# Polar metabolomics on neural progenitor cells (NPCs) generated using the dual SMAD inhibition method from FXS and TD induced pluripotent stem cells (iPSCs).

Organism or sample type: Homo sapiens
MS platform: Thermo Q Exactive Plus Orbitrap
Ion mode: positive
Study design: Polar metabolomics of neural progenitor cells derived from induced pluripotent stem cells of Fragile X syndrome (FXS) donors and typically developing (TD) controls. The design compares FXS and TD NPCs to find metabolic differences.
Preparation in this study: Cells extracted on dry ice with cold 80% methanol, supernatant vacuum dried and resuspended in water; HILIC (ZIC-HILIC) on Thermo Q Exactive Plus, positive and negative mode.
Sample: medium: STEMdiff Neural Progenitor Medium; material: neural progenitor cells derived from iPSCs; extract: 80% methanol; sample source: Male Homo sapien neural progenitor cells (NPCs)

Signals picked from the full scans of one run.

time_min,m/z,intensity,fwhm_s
7.87,688.113,3.3e5,10
7.87,326.149,2.5e5,7
7.87,151.097,2.1e5,148
7.87,193.095,2.0e5,18
7.87,99.092,1.7e5,7
7.87,183.101,1.7e5,7
7.89,115.050,4.0e5,13
7.89,154.059,3.3e5,11
7.89,193.122,2.2e5,30
7.89,97.992,1.8e5,20
7.89,109.101,1.4e5,14
7.91,336.087,5.6e5,11
7.91,87.079,4.5e5,10
7.91,259.107,2.1e5,13
7.91,144.138,1.9e5,18
7.94,343.164,4.4e5,8
7.94,296.065,4.1e5,10
7.94,385.003,4.0e5,21
7.94,122.071,3.6e5,72
7.94,72.056,3.3e5,11
7.94,132.447,2.4e5,13
7.94,136.048,2.3e5,16
7.94,73.085,2.0e5,25
7.94,124.041,1.9e5,18
7.94,149.060,1.8e5,25
7.94,91.055,1.6e5,11
7.96,284.079,4.7e5,17
7.96,131.343,4.4e5,6
7.96,284.106,4.2e5,10
7.96,131.082,3.6e5,11
7.96,194.077,3.5e5,11
7.96,203.223,2.2e5,47
7.96,389.178,2.2e5,10
7.96,188.175,2.0e5,23
7.98,340.153,2.7e5,11
7.98,220.133,1.8e5,20
7.98,242.098,1.5e5,6
7.98,306.061,1.5e5,14
7.98,114.111,1.4e5,30
8.01,213.072,2.6e5,10
